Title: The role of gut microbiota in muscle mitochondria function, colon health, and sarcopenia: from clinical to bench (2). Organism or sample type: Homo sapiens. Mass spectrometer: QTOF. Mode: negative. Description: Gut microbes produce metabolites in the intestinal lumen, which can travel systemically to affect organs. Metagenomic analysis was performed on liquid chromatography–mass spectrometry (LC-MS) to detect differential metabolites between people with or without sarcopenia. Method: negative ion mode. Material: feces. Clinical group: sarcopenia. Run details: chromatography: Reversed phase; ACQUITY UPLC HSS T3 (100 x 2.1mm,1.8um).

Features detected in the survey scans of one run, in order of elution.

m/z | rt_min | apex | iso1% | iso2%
351.100 | 4.28 | 1.2e3 | - | -
439.987 | 4.28 | 1.1e3 | - | -
183.064 | 4.28 | 1.0e3 | - | -
475.964 | 4.28 | 8.8e2 | - | -
477.962 | 4.28 | 8.4e2 | - | -
413.090 | 4.28 | 8.3e2 | - | -
149.009 | 4.28 | 7.6e2 | - | -
441.985 | 4.28 | 7.5e2 | - | -
400.100 | 4.28 | 7.5e2 | - | -
337.105 | 4.28 | 6.5e2 | - | -
313.950 | 4.28 | 6.2e2 | - | -
262.024 | 4.28 | 5.4e2 | - | -
373.082 | 4.28 | 5.3e2 | - | -
435.072 | 4.28 | 5.0e2 | - | -
353.097 | 4.28 | 4.8e2 | - | -
59.015 | 4.28 | 1.0e3 | - | -
285.113 | 4.28 | 5.3e2 | - | -
360.107 | 4.28 | 5.2e2 | - | -
416.064 | 4.28 | 3.3e2 | - | -
345.100 | 4.30 | 8.5e2 | - | -
303.086 | 4.32 | 6.9e2 | - | -
153.019 | 4.32 | 5.6e2 | - | -
164.066 | 4.33 | 1.0e3 | - | -
119.947 | 4.33 | 4.2e2 | - | -
243.124 | 4.33 | 4.0e2 | - | -
187.861 | 4.33 | 3.8e2 | - | -
281.248 | 4.33 | 2.7e2 | - | -
247.074 | 4.33 | 4.4e2 | - | -
201.025 | 4.33 | 3.8e2 | - | -
268.953 | 4.33 | 2.7e2 | - | -
120.076 | 4.34 | 6.0e2 | - | -
385.168 | 4.34 | 4.2e2 | - | -
448.207 | 4.34 | 3.9e2 | - | -
246.075 | 4.35 | 1.2e3 | 31 | -
257.130 | 4.35 | 3.6e2 | - | -
141.017 | 4.36 | 8.3e2 | - | -
195.933 | 4.36 | 7.2e2 | - | -
319.129 | 4.36 | 5.8e2 | - | -
275.141 | 4.36 | 5.5e2 | - | -
220.846 | 4.36 | 5.5e2 | - | -
241.107 | 4.36 | 3.4e2 | - | -
210.113 | 4.37 | 9.9e2 | - | -
85.030 | 4.37 | 4.5e2 | - | -
335.160 | 4.38 | 5.1e2 | - | -
303.135 | 4.38 | 3.4e2 | - | -
466.291 | 4.38 | 3.1e2 | - | -
97.961 | 4.38 | 2.7e2 | - | -
377.080 | 4.39 | 4.3e2 | - | -
347.206 | 4.39 | 3.6e2 | - | -
363.940 | 4.39 | 3.0e2 | - | -
677.280 | 4.40 | 1.2e3 | 35 | -
233.138 | 4.40 | 4.0e2 | - | -
439.831 | 4.41 | 8.3e2 | - | -
277.969 | 4.41 | 7.8e2 | - | -
441.828 | 4.41 | 7.2e2 | - | -
347.938 | 4.41 | 6.0e2 | - | -
232.984 | 4.41 | 5.8e2 | - | -
341.987 | 4.41 | 4.1e2 | - | -
267.121 | 4.41 | 3.3e2 | - | -
292.962 | 4.41 | 3.3e2 | - | -
194.988 | 4.41 | 3.1e2 | - | -
125.097 | 4.42 | 1.1e3 | - | -
173.081 | 4.42 | 5.8e2 | - | -
209.079 | 4.42 | 5.2e2 | - | -
349.935 | 4.42 | 5.0e2 | - | -
514.891 | 4.42 | 3.1e2 | - | -
311.961 | 4.43 | 5.5e2 | - | -
166.866 | 4.43 | 5.2e2 | - | -
253.827 | 4.43 | 3.8e2 | - | -
373.153 | 4.44 | 9.8e2 | - | -
136.077 | 4.44 | 7.4e2 | - | -
387.168 | 4.44 | 4.0e2 | - | -
1036.992 | 4.44 | 3.2e2 | - | -
181.839 | 4.44 | 2.8e2 | - | -
359.076 | 4.45 | 4.7e2 | - | -
268.953 | 4.45 | 3.2e2 | - | -
168.888 | 4.45 | 3.0e2 | - | -
487.235 | 4.46 | 9.6e2 | - | -
285.964 | 4.46 | 4.6e2 | - | -
113.989 | 4.46 | 3.1e2 | - | -
192.958 | 4.47 | 8.9e2 | - | -
165.913 | 4.47 | 4.5e2 | - | -
351.191 | 4.47 | 4.3e2 | - | -
173.012 | 4.47 | 3.6e2 | - | -
220.115 | 4.48 | 1.1e3 | - | -
203.129 | 4.48 | 6.6e2 | - | -
343.212 | 4.48 | 5.7e2 | - | -
262.070 | 4.48 | 5.4e2 | - | -
381.191 | 4.48 | 4.8e2 | - | -
183.102 | 4.48 | 3.6e2 | - | -
280.123 | 4.48 | 9.4e2 | - | -
146.058 | 4.48 | 5.6e2 | - | -
203.886 | 4.48 | 4.7e2 | - | -
349.176 | 4.48 | 3.1e2 | - | -
609.328 | 4.49 | 1.1e3 | 35 | -
243.898 | 4.50 | 6.0e2 | - | -
283.967 | 4.51 | 6.8e2 | - | -
145.862 | 4.51 | 3.0e2 | - | -
203.832 | 4.52 | 6.9e2 | - | -
212.129 | 4.52 | 4.1e2 | - | -
245.895 | 4.52 | 3.1e2 | - | -
158.847 | 4.53 | 4.1e2 | - | -
113.989 | 4.53 | 3.5e2 | - | -
160.040 | 4.53 | 5.6e2 | - | -
258.819 | 4.53 | 4.1e2 | - | -
115.077 | 4.53 | 3.3e2 | - | -
223.842 | 4.54 | 8.1e2 | - | -
201.025 | 4.55 | 3.4e2 | - | -
254.948 | 4.56 | 3.6e2 | - | -
184.882 | 4.56 | 3.3e2 | - | -
389.124 | 4.57 | 7.4e2 | - | -
222.833 | 4.57 | 5.8e2 | - | -
326.010 | 4.58 | 3.2e2 | - | -
293.034 | 4.59 | 1.2e3 | - | -
254.994 | 4.59 | 1.2e3 | - | -
321.181 | 4.59 | 9.9e2 | - | -
357.156 | 4.59 | 5.9e2 | - | -
330.981 | 4.59 | 4.2e2 | - | -
210.113 | 4.59 | 3.8e2 | - | -
345.228 | 4.59 | 3.5e2 | - | -
198.808 | 4.59 | 3.3e2 | - | -
182.083 | 4.59 | 3.3e2 | - | -
314.106 | 4.60 | 9.6e2 | - | -
457.233 | 4.60 | 6.6e2 | - | -
271.191 | 4.60 | 6.0e2 | - | -
195.000 | 4.60 | 5.7e2 | - | -
353.088 | 4.60 | 4.6e2 | - | -
422.163 | 4.60 | 4.5e2 | - | -
256.822 | 4.60 | 4.3e2 | - | -
407.011 | 4.60 | 4.2e2 | - | -
384.176 | 4.60 | 4.0e2 | - | -
955.968 | 4.60 | 3.9e2 | - | -
319.929 | 4.60 | 3.7e2 | - | -
397.959 | 4.60 | 3.7e2 | - | -
103.977 | 4.60 | 2.5e2 | - | -
277.920 | 4.61 | 1.0e3 | - | -
229.144 | 4.61 | 6.9e2 | - | -
395.961 | 4.61 | 6.4e2 | - | -
298.983 | 4.61 | 6.3e2 | - | -
345.020 | 4.61 | 6.1e2 | - | -
271.964 | 4.61 | 5.9e2 | - | -
355.897 | 4.61 | 5.7e2 | - | -
271.020 | 4.61 | 5.6e2 | - | -
213.113 | 4.61 | 4.2e2 | - | -
429.119 | 4.61 | 3.9e2 | - | -
299.880 | 4.62 | 8.6e2 | - | -
380.146 | 4.62 | 5.1e2 | - | -
357.894 | 4.62 | 4.5e2 | - | -
201.113 | 4.62 | 4.4e2 | - | -
335.160 | 4.62 | 4.0e2 | - | -
115.041 | 4.62 | 2.5e2 | - | -
279.917 | 4.63 | 6.5e2 | - | -
377.996 | 4.63 | 4.7e2 | - | -
301.964 | 4.63 | 3.1e2 | - | -
119.037 | 4.63 | 3.0e2 | - | -
400.170 | 4.63 | 2.5e2 | - | -
201.834 | 4.63 | 9.2e2 | - | -
268.989 | 4.63 | 5.3e2 | - | -
349.176 | 4.63 | 4.4e2 | - | -
429.193 | 4.63 | 2.9e2 | - | -
257.166 | 4.63 | 2.5e2 | - | -
153.092 | 4.64 | 7.0e2 | - | -
197.082 | 4.64 | 6.0e2 | - | -
113.989 | 4.64 | 3.8e2 | - | -
359.169 | 4.65 | 9.1e2 | - | -
222.830 | 4.66 | 7.3e2 | - | -
255.114 | 4.66 | 3.9e2 | - | -
243.899 | 4.66 | 3.5e2 | - | -
201.888 | 4.66 | 2.8e2 | - | -
334.897 | 4.67 | 4.3e2 | - | -
122.894 | 4.67 | 2.6e2 | - | -
195.933 | 4.68 | 5.7e2 | - | -
297.097 | 4.69 | 1.2e3 | - | -
189.957 | 4.69 | 3.6e2 | - | -
245.139 | 4.71 | 5.6e2 | - | -
615.314 | 4.72 | 1.2e3 | 36 | -
689.285 | 4.72 | 1.0e3 | - | -
239.128 | 4.72 | 7.4e2 | - | -
693.258 | 4.72 | 5.7e2 | - | -
736.239 | 4.72 | 4.5e2 | - | -
707.324 | 4.72 | 3.4e2 | - | -
627.292 | 4.73 | 7.3e2 | 40 | -
652.295 | 4.73 | 6.8e2 | 57 | -
625.323 | 4.73 | 5.6e2 | - | -
547.326 | 4.73 | 5.4e2 | - | -
607.312 | 4.73 | 4.4e2 | - | -
565.213 | 4.73 | 4.1e2 | - | -
225.112 | 4.73 | 4.0e2 | - | -
701.311 | 4.73 | 3.6e2 | - | -
531.281 | 4.73 | 3.5e2 | - | -
514.891 | 4.73 | 3.5e2 | - | -
694.275 | 4.73 | 9.9e2 | 44 | -
729.249 | 4.73 | 4.2e2 | - | -
502.217 | 4.73 | 4.1e2 | - | -
255.123 | 4.73 | 4.0e2 | - | -
676.293 | 4.73 | 4.0e2 | - | -
257.129 | 4.74 | 9.3e2 | - | -
713.281 | 4.74 | 8.7e2 | 49 | -
651.290 | 4.74 | 8.1e2 | - | -
690.287 | 4.74 | 4.0e2 | - | -
